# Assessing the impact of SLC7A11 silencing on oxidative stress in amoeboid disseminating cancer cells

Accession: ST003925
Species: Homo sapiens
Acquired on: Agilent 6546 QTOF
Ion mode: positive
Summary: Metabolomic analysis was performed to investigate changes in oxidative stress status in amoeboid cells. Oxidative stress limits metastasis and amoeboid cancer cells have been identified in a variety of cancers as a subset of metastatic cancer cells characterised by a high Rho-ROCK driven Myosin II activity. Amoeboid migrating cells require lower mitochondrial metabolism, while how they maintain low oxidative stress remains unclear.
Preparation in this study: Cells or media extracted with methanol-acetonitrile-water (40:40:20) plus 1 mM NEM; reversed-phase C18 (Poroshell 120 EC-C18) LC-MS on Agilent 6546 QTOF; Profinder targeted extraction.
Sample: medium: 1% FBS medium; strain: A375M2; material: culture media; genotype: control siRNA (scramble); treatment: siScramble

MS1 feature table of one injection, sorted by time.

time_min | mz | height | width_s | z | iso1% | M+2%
6.31 | 396.992 | 7.1e3 | 21 | - | - | -
6.31 | 468.129 | 6.8e3 | 31 | - | - | -
6.32 | 204.062 | 4.1e4 | 15 | - | - | -
6.32 | 148.046 | 3.2e4 | 33 | - | - | -
6.32 | 571.952 | 1.2e4 | 34 | - | - | -
6.32 | 417.970 | 1.1e4 | 22 | - | - | -
6.32 | 401.100 | 9.6e3 | 17 | 1 | 32 | -
6.32 | 266.032 | 7.1e3 | 20 | - | - | -
6.34 | 223.067 | 3.2e4 | 8 | 1 | 12 | -
6.34 | 108.080 | 2.4e4 | 32 | 1 | 15 | -
6.34 | 414.995 | 1.7e4 | 9 | 1 | 16 | -
6.34 | 577.062 | 6.5e3 | 18 | - | - | -
6.34 | 420.105 | 6.2e3 | 10 | - | - | -
6.36 | 113.070 | 3.7e4 | 9 | 1 | 7 | 13
6.36 | 363.153 | 2.7e4 | 24 | - | - | -
6.36 | 122.068 | 2.0e4 | 41 | - | - | -
6.36 | 201.086 | 1.9e4 | 10 | 1 | 15 | -
6.36 | 112.050 | 1.3e4 | 9 | - | - | -
6.37 | 922.003 | 1.2e4 | 31 | 1 | 26 | -
6.37 | 358.043 | 9.3e3 | 31 | - | - | -
6.37 | 107.055 | 9.1e3 | 34 | - | - | -
6.37 | 239.032 | 7.8e3 | 9 | - | - | -
6.37 | 127.086 | 6.3e3 | 17 | - | - | -
6.39 | 119.055 | 4.1e4 | 35 | - | - | -
6.39 | 288.201 | 1.7e4 | 7 | 1 | 19 | -
6.39 | 374.914 | 1.1e4 | 53 | - | - | -
6.39 | 183.092 | 6.5e3 | 21 | - | - | -
6.41 | 102.045 | 6.7e3 | 25 | - | - | -
6.41 | 431.058 | 6.0e3 | 7 | - | - | -
6.42 | 117.056 | 3.5e4 | 32 | - | - | -
6.42 | 135.067 | 1.4e4 | 34 | - | - | -
6.42 | 158.128 | 6.6e3 | 18 | - | - | -
6.42 | 450.906 | 6.0e3 | 13 | - | - | -
6.44 | 137.086 | 1.8e4 | 32 | - | - | -
6.44 | 290.121 | 1.6e4 | 22 | - | - | -
6.44 | 158.080 | 1.3e4 | 18 | - | - | -
6.44 | 121.071 | 1.2e4 | 36 | - | - | -
6.44 | 588.015 | 1.1e4 | 11 | 1 | 28 | -
6.44 | 412.948 | 8.6e3 | 10 | - | - | -
6.44 | 396.075 | 7.1e3 | 12 | - | - | -
6.44 | 642.929 | 6.6e3 | 8 | - | - | -
6.46 | 138.081 | 1.5e4 | 32 | - | - | -
6.46 | 407.027 | 1.1e4 | 6 | 1 | 29 | -
6.46 | 139.001 | 1.1e4 | 8 | - | - | -
6.46 | 124.990 | 1.0e4 | 9 | - | - | -
6.46 | 598.968 | 1.0e4 | 7 | - | - | -
6.46 | 620.947 | 9.0e3 | 8 | 1 | 25 | -
6.46 | 582.905 | 7.3e3 | 11 | - | - | -
6.46 | 126.969 | 6.2e3 | 10 | - | - | -
6.46 | 186.990 | 6.0e3 | 7 | - | - | -
6.47 | 423.005 | 3.8e4 | 7 | 1 | 14 | -
6.47 | 236.997 | 2.3e4 | 8 | 1 | 11 | -
6.47 | 428.923 | 2.1e4 | 12 | 1 | 12 | -
6.47 | 111.007 | 1.4e4 | 8 | - | - | -
6.47 | 230.980 | 1.2e4 | 10 | - | - | -
6.47 | 604.078 | 1.1e4 | 8 | - | - | -
6.47 | 604.885 | 9.9e3 | 10 | - | - | -
6.47 | 407.030 | 9.7e3 | 7 | 1 | 32 | -
6.47 | 412.958 | 9.2e3 | 8 | - | - | -
6.47 | 615.031 | 8.8e3 | 6 | - | - | -
6.47 | 444.986 | 8.8e3 | 8 | - | - | -
6.47 | 110.067 | 7.9e3 | 45 | - | - | -
6.47 | 374.105 | 6.6e3 | 8 | - | - | -
6.49 | 412.052 | 1.7e4 | 13 | - | - | -
6.49 | 390.965 | 1.2e4 | 11 | 1 | 28 | 41
6.49 | 444.889 | 1.0e4 | 12 | - | - | -
6.49 | 125.048 | 9.7e3 | 31 | - | - | -
6.49 | 434.940 | 8.8e3 | 12 | - | - | -
6.51 | 101.038 | 1.0e4 | 29 | - | - | -
6.51 | 226.127 | 8.6e3 | 13 | - | - | -
6.51 | 288.106 | 6.4e3 | 9 | - | - | -
6.52 | 209.100 | 2.9e4 | 10 | 1 | 18 | -
6.52 | 588.823 | 6.7e3 | 20 | - | - | -
6.54 | 214.926 | 9.6e3 | 15 | - | - | -
6.59 | 226.043 | 1.3e4 | 12 | 1 | 17 | -
6.59 | 332.942 | 1.2e4 | 9 | - | - | -
6.59 | 385.134 | 6.9e3 | 9 | - | - | -
6.61 | 129.101 | 4.2e4 | 15 | 1 | 8 | -
6.61 | 143.117 | 1.1e4 | 11 | - | - | -
6.61 | 338.052 | 9.4e3 | 9 | - | - | -
6.61 | 220.035 | 7.5e3 | 11 | - | - | -
6.61 | 237.083 | 7.2e3 | 9 | - | - | -
6.61 | 370.889 | 6.0e3 | 8 | - | - | -
6.62 | 156.980 | 1.5e4 | 9 | - | - | -
6.62 | 110.974 | 1.5e4 | 11 | - | - | -
6.62 | 417.971 | 1.1e4 | 11 | 1 | 19 | -
6.62 | 138.970 | 7.2e3 | 8 | - | - | -
6.62 | 354.923 | 6.6e3 | 8 | - | - | -
6.64 | 465.205 | 8.0e3 | 4 | - | - | -
6.66 | 286.021 | 1.6e4 | 6 | - | - | -
6.66 | 396.895 | 1.1e4 | 30 | - | - | -
6.66 | 327.981 | 9.3e3 | 6 | - | - | -
6.66 | 381.906 | 8.9e3 | 6 | - | - | -
6.66 | 525.031 | 8.3e3 | 5 | - | - | -
6.66 | 530.139 | 7.6e3 | 6 | - | - | -
6.66 | 198.023 | 6.8e3 | 6 | - | - | -
6.67 | 220.933 | 4.5e4 | 28 | - | - | -
6.67 | 260.195 | 3.8e4 | 12 | 1 | 15 | -
6.67 | 343.958 | 3.8e4 | 6 | - | - | -
6.67 | 297.037 | 3.4e4 | 5 | - | - | -
6.67 | 140.001 | 3.0e4 | 5 | - | - | -
6.67 | 167.996 | 2.7e4 | 6 | 1 | 9 | -
6.67 | 152.031 | 2.6e4 | 6 | - | - | -
6.67 | 473.000 | 2.0e4 | 5 | 1 | 18 | -
6.67 | 121.990 | 1.8e4 | 6 | - | - | -
6.67 | 328.098 | 1.8e4 | 11 | 1 | 20 | -
6.67 | 478.110 | 1.4e4 | 5 | - | - | -
6.67 | 214.001 | 1.1e4 | 6 | - | - | -
6.67 | 365.940 | 1.1e4 | 6 | - | - | -
6.67 | 349.068 | 1.0e4 | 8 | - | - | -
6.67 | 314.082 | 9.5e3 | 5 | - | - | -
6.67 | 327.065 | 8.9e3 | 4 | - | - | -
6.67 | 415.063 | 8.6e3 | 5 | - | - | -
6.67 | 269.109 | 7.2e3 | 6 | - | - | -
6.67 | 343.043 | 6.9e3 | 5 | - | - | -
6.67 | 547.012 | 6.6e3 | 5 | - | - | -
6.67 | 457.022 | 6.3e3 | 4 | - | - | -
6.67 | 124.023 | 6.1e3 | 6 | - | - | -
6.69 | 267.143 | 4.0e4 | 7 | 1 | 15 | -
6.69 | 426.079 | 3.2e4 | 5 | - | - | -
6.69 | 204.133 | 3.0e4 | 7 | 1 | 11 | -
6.69 | 428.131 | 3.0e4 | 5 | 1 | 17 | -
6.69 | 174.012 | 2.7e4 | 5 | - | - | -
6.69 | 208.066 | 2.4e4 | 10 | - | - | -
6.69 | 138.065 | 2.0e4 | 6 | - | - | -
6.69 | 102.036 | 1.7e4 | 10 | - | - | -
6.69 | 150.076 | 1.5e4 | 4 | - | - | -
6.69 | 304.185 | 1.4e4 | 4 | - | - | -
6.69 | 242.915 | 1.4e4 | 14 | - | - | -
6.69 | 475.052 | 1.4e4 | 6 | 1 | 28 | -
6.69 | 494.982 | 1.3e4 | 5 | - | - | -
6.69 | 319.138 | 1.2e4 | 5 | - | - | -
6.69 | 412.154 | 1.1e4 | 5 | - | - | -
6.69 | 418.877 | 1.0e4 | 19 | - | - | -
6.69 | 115.075 | 9.8e3 | 8 | - | - | -
6.69 | 245.148 | 9.6e3 | 6 | - | - | -
6.69 | 110.070 | 9.5e3 | 4 | - | - | -
6.69 | 253.078 | 8.2e3 | 10 | - | - | -
6.69 | 480.162 | 7.9e3 | 6 | - | - | -
6.69 | 111.054 | 7.5e3 | 6 | - | - | -
6.69 | 313.148 | 7.1e3 | 6 | - | - | -
6.69 | 158.128 | 7.0e3 | 6 | - | - | -
6.69 | 124.036 | 6.9e3 | 7 | - | - | -
6.69 | 319.019 | 6.6e3 | 4 | - | - | -
6.71 | 310.076 | 3.2e4 | 7 | - | - | -
6.71 | 277.078 | 2.7e4 | 6 | 1 | 14 | -
6.71 | 299.089 | 2.4e4 | 6 | 1 | 15 | -
6.71 | 439.111 | 1.6e4 | 7 | 1 | 26 | -
6.71 | 276.093 | 1.5e4 | 8 | - | - | -
6.71 | 261.143 | 9.0e3 | 5 | - | - | -
6.71 | 249.083 | 8.5e3 | 9 | - | - | -
6.71 | 514.028 | 8.1e3 | 4 | - | - | -
6.71 | 529.996 | 7.2e3 | 5 | - | - | -
6.71 | 197.102 | 7.2e3 | 5 | - | - | -
6.71 | 105.058 | 7.0e3 | 16 | - | - | -
6.71 | 423.132 | 6.2e3 | 5 | - | - | -
6.72 | 346.010 | 3.9e4 | 8 | 1 | 9 | -
6.72 | 486.032 | 3.7e4 | 5 | 1 | 17 | -
6.72 | 123.067 | 3.0e4 | 5 | - | - | -
6.72 | 241.153 | 3.0e4 | 6 | 1 | 19 | -
6.72 | 581.120 | 2.9e4 | 4 | - | - | -
6.72 | 430.183 | 2.5e4 | 5 | 1 | 23 | -
6.72 | 508.013 | 2.0e4 | 4 | - | - | -
6.72 | 107.072 | 1.7e4 | 5 | - | - | -
6.72 | 231.096 | 1.3e4 | 11 | - | - | -
6.72 | 137.046 | 1.2e4 | 4 | - | - | -
6.72 | 492.046 | 1.2e4 | 5 | - | - | -
6.72 | 587.200 | 1.1e4 | 4 | - | - | -
6.72 | 330.200 | 1.0e4 | 6 | - | - | -
6.72 | 332.191 | 1.0e4 | 5 | - | - | -
6.72 | 461.092 | 9.8e3 | 5 | - | - | -
6.72 | 470.055 | 9.0e3 | 6 | - | - | -
6.72 | 414.206 | 8.9e3 | 4 | - | - | -
6.72 | 683.975 | 8.9e3 | 5 | - | - | -
6.72 | 757.145 | 7.5e3 | 4 | - | - | -
6.72 | 285.165 | 6.8e3 | 6 | - | - | -
6.72 | 705.957 | 6.4e3 | 6 | - | - | -
6.72 | 367.992 | 6.4e3 | 11 | - | - | -
6.72 | 142.085 | 6.3e3 | 6 | - | - | -
6.72 | 668.009 | 6.1e3 | 5 | - | - | -
6.72 | 266.079 | 6.0e3 | 7 | - | - | -
6.74 | 185.091 | 3.7e4 | 13 | 1 | 13 | -
6.74 | 112.050 | 2.9e4 | 10 | - | - | -
6.74 | 441.163 | 2.4e4 | 5 | - | - | -
6.74 | 581.184 | 2.4e4 | 6 | - | - | -
6.74 | 301.141 | 1.8e4 | 5 | - | - | -
6.74 | 108.044 | 1.4e4 | 6 | - | - | -
6.74 | 258.106 | 1.0e4 | 7 | - | - | -
6.74 | 122.059 | 9.7e3 | 5 | - | - | -
6.74 | 216.053 | 7.6e3 | 9 | - | - | -
6.76 | 143.080 | 4.0e4 | 13 | - | - | -
6.76 | 679.187 | 3.9e4 | 4 | 1 | 27 | -
6.76 | 128.070 | 2.7e4 | 12 | 1 | 9 | -
6.76 | 254.111 | 1.7e4 | 14 | - | - | -
6.76 | 182.044 | 1.6e4 | 12 | - | - | -
6.76 | 543.236 | 1.0e4 | 10 | - | - | -
6.76 | 600.151 | 8.3e3 | 5 | - | - | -
6.77 | 472.110 | 6.6e3 | 9 | - | - | -
6.79 | 541.127 | 4.5e4 | 7 | 1 | 20 | -
6.79 | 361.079 | 3.9e4 | 6 | 1 | 11 | 8
